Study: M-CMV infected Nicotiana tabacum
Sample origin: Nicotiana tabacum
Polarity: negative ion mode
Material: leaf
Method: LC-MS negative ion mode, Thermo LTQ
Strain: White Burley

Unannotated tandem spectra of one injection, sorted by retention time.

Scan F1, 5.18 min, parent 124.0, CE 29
(59.8, 129);(61.8, 981);(68.9, 23);(79.5, 819);(90.7, 356);(92.9, 31);(103.8, 100);(105.0, 253);(123.7, 999)

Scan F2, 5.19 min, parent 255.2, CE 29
(149.9, 48);(195.0, 107);(197.2, 74);(207.0, 44);(210.1, 206);(211.2, 296);(212.2, 83);(223.0, 160);(225.0, 57);(234.4, 45);(236.2, 160);(237.2, 353);(238.2, 54);(255.2, 999)

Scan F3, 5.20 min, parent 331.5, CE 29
(313.2, 999);(314.3, 249);(331.2, 252)

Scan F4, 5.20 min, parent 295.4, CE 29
(171.0, 776);(172.0, 69);(185.0, 31);(186.0, 28);(237.0, 22);(251.2, 28);(277.2, 999);(278.3, 188);(295.2, 52)

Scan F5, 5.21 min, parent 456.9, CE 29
(172.9, 154);(312.2, 153);(356.2, 129);(363.5, 311);(379.4, 136);(384.7, 310);(395.4, 999);(396.4, 287);(405.0, 125);(411.4, 214);(412.4, 434);(413.1, 355);(421.4, 223);(439.4, 497)

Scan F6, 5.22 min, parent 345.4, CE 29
(313.2, 999);(314.3, 237);(327.3, 27);(331.3, 282);(332.3, 79)

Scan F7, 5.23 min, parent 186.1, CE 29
(90.7, 189);(91.8, 375);(92.8, 357);(115.9, 174);(116.8, 173);(122.8, 190);(123.9, 648);(124.8, 300);(141.0, 166);(146.8, 552);(147.9, 473);(165.8, 378);(166.8, 999);(167.9, 649)

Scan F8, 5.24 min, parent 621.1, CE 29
(453.2, 23);(477.1, 35);(519.0, 37);(533.2, 28);(537.1, 999);(551.1, 109);(561.2, 49);(579.1, 123)

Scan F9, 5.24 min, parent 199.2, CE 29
(180.9, 28);(182.9, 7);(199.1, 999)

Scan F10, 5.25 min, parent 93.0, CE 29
(61.9, 2);(72.0, 1);(90.0, 1);(92.7, 999)

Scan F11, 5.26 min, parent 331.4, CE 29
(313.3, 999);(314.3, 241);(331.3, 249)

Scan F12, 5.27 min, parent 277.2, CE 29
(191.0, 25);(192.1, 23);(206.0, 23);(233.1, 999);(234.2, 170)

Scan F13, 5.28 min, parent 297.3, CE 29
(155.1, 18);(171.0, 12);(182.9, 454);(183.9, 108);(197.0, 38);(198.0, 55);(224.9, 13);(226.1, 24);(233.2, 37);(240.1, 14);(253.2, 25);(279.2, 75);(281.1, 14);(297.1, 999)

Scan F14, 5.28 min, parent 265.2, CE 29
(96.7, 999);(265.1, 46)

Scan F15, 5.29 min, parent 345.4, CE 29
(313.3, 999);(314.3, 236);(327.3, 23);(331.3, 299);(332.4, 74)

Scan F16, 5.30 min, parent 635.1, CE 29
(449.3, 21);(467.3, 38);(491.1, 31);(533.0, 42);(551.0, 999);(574.9, 38);(593.0, 87)

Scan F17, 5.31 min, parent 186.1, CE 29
(90.8, 217);(91.9, 273);(92.8, 264);(115.9, 192);(121.8, 167);(122.9, 146);(123.8, 517);(124.9, 304);(146.9, 435);(147.9, 473);(149.0, 185);(166.0, 423);(166.9, 999);(168.0, 535)

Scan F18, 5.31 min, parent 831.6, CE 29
(241.1, 130);(255.2, 452);(277.2, 195);(297.1, 166);(391.2, 667);(413.3, 96);(553.3, 999);(554.4, 210);(571.5, 231);(575.4, 280);(699.7, 332);(700.8, 89);(741.7, 327);(742.8, 104)

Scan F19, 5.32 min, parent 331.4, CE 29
(313.3, 999);(314.3, 222);(331.2, 260)

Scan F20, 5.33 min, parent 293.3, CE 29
(139.0, 260);(153.1, 209);(191.1, 267);(203.0, 66);(221.0, 208);(224.0, 67);(229.2, 74);(231.2, 73);(236.1, 616);(245.1, 999);(246.1, 210);(247.1, 574);(248.1, 218);(275.1, 332)

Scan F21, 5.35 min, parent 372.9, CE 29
(283.0, 24);(311.2, 999);(329.3, 38);(341.4, 528);(342.5, 25);(354.3, 66);(355.3, 53);(359.3, 105)

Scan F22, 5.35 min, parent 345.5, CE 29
(313.2, 999);(314.2, 223);(327.3, 21);(331.3, 283);(332.4, 76)

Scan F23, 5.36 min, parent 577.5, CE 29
(164.9, 54);(206.9, 79);(225.0, 999);(226.0, 74);(277.2, 122);(299.0, 943);(300.1, 96);(317.2, 45);(469.3, 28)

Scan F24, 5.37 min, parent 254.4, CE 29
(161.1, 4);(233.8, 31);(234.5, 149);(237.2, 6);(254.4, 999)

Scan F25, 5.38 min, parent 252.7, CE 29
(96.8, 25);(192.0, 22);(221.0, 51);(232.3, 85);(233.3, 999);(234.8, 39)

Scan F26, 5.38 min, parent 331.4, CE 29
(313.2, 999);(314.2, 232);(331.2, 274)

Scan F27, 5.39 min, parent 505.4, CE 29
(152.9, 51);(226.8, 44);(277.2, 999);(278.1, 175);(413.2, 53)

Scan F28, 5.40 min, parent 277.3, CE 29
(179.1, 60);(233.2, 999);(234.2, 159);(257.1, 35);(259.2, 262);(260.2, 42);(275.1, 348)

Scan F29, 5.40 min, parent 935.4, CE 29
(277.2, 218);(287.1, 28);(305.1, 23);(361.1, 21);(379.2, 455);(397.3, 271);(415.2, 39);(565.4, 30);(657.2, 999);(675.2, 319)

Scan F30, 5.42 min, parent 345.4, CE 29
(313.3, 999);(314.3, 226);(331.3, 294);(332.4, 79)

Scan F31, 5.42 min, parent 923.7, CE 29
(468.3, 129);(469.3, 40);(483.3, 273);(484.4, 86);(526.3, 51);(541.3, 480);(597.4, 71);(598.4, 28);(613.2, 86);(614.3, 164);(615.3, 57);(891.7, 174);(893.7, 999);(894.7, 606)

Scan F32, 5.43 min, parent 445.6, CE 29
(190.9, 117);(295.3, 48);(313.3, 999);(314.2, 240);(331.3, 198);(332.3, 50);(415.4, 414);(416.5, 139);(427.3, 161);(428.5, 58)

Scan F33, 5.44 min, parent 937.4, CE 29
(277.2, 173);(278.4, 24);(287.0, 21);(361.1, 21);(379.2, 369);(380.3, 39);(397.2, 212);(398.3, 27);(565.4, 28);(657.3, 999);(658.3, 230);(675.3, 251);(676.4, 63);(907.6, 72)

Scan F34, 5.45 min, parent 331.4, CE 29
(313.2, 999);(314.2, 235);(331.3, 258)

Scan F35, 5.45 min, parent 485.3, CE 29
(235.0, 29);(249.2, 999);(253.0, 145)

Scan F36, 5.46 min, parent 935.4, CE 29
(277.4, 272);(287.1, 29);(379.3, 528);(397.2, 370);(415.2, 40);(565.5, 25);(657.2, 999);(675.3, 388)

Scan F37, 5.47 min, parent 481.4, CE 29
(152.8, 34);(245.0, 239);(253.1, 74);(409.4, 999);(410.4, 73);(425.3, 27)

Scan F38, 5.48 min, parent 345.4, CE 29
(313.4, 999);(314.3, 198);(331.3, 297);(332.3, 71)

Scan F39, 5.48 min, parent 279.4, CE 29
(205.2, 26);(233.2, 21);(234.3, 26);(243.0, 23);(259.3, 27);(261.2, 999);(262.1, 194);(276.2, 43);(279.4, 30)

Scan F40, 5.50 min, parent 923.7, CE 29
(468.3, 129);(469.4, 51);(483.2, 202);(484.4, 72);(526.3, 41);(541.3, 555);(555.4, 40);(597.3, 70);(613.4, 108);(614.4, 150);(615.4, 63);(891.4, 231);(893.7, 999);(894.7, 648)

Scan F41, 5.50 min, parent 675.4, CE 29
(235.1, 60);(277.3, 31);(287.0, 37);(305.1, 61);(397.1, 999);(415.3, 309)

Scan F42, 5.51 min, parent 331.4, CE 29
(313.2, 999);(314.2, 233);(331.3, 265)

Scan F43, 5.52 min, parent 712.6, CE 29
(271.2, 105);(279.2, 23);(397.2, 24);(532.5, 999);(533.5, 245);(550.6, 486);(551.6, 122)

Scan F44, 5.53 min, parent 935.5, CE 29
(277.2, 206);(287.1, 29);(305.1, 32);(361.3, 24);(379.2, 475);(397.2, 312);(415.2, 37);(565.3, 30);(657.1, 999);(675.3, 334)

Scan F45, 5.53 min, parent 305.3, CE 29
(287.2, 999)

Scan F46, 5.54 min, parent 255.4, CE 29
(237.2, 87);(255.2, 999)

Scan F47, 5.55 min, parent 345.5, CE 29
(313.2, 999);(314.2, 239);(331.2, 296);(332.2, 83)

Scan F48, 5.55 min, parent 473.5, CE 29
(205.1, 135);(206.2, 29);(267.1, 37);(268.1, 8);(416.3, 5);(443.3, 25);(444.5, 11);(457.4, 118);(458.4, 152);(459.4, 34);(473.4, 999)

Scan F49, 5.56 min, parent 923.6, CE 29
(468.3, 132);(483.4, 233);(484.4, 57);(526.4, 53);(541.2, 540);(555.6, 57);(597.5, 63);(613.3, 112);(614.3, 156);(615.3, 57);(891.6, 153);(893.2, 81);(893.8, 999);(894.8, 548)

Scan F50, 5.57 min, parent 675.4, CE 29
(235.1, 51);(277.1, 26);(287.2, 34);(305.2, 62);(397.2, 999);(415.1, 268);(641.7, 37);(642.7, 28)

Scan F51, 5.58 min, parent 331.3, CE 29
(313.2, 999);(314.2, 240);(331.2, 258)

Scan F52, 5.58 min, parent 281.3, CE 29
(96.9, 56);(98.9, 25);(126.7, 21);(154.8, 45);(237.0, 67);(251.1, 48);(263.1, 959);(264.1, 172);(265.0, 32);(279.7, 48);(281.2, 999)

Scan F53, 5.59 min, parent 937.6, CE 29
(379.2, 22);(497.3, 33);(540.3, 25);(555.2, 321);(628.4, 44);(657.3, 48);(905.5, 51);(907.6, 999);(908.6, 267)

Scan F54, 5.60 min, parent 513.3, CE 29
(253.2, 92);(277.2, 999)

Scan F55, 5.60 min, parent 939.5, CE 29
(497.4, 44);(555.3, 276);(556.3, 157);(628.3, 36);(629.3, 24);(905.6, 34);(906.7, 50);(907.7, 999);(908.6, 709);(909.6, 367)

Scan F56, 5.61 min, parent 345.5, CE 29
(313.2, 999);(314.2, 235);(331.3, 273);(332.3, 76)

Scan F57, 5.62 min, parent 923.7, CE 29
(468.3, 115);(482.2, 137);(483.2, 249);(497.3, 143);(526.3, 68);(541.3, 629);(555.2, 372);(597.4, 65);(613.4, 162);(614.4, 149);(627.3, 73);(891.6, 132);(893.6, 999);(894.6, 590)

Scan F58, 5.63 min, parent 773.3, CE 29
(277.3, 999);(513.1, 97);(641.6, 112)

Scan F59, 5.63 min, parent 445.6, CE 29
(191.0, 117);(295.3, 46);(313.3, 999);(314.3, 194);(331.3, 184);(332.3, 44);(415.4, 392);(416.5, 116);(427.5, 147);(428.4, 67)

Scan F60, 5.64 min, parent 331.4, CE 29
(313.3, 999);(314.3, 243);(331.3, 262)
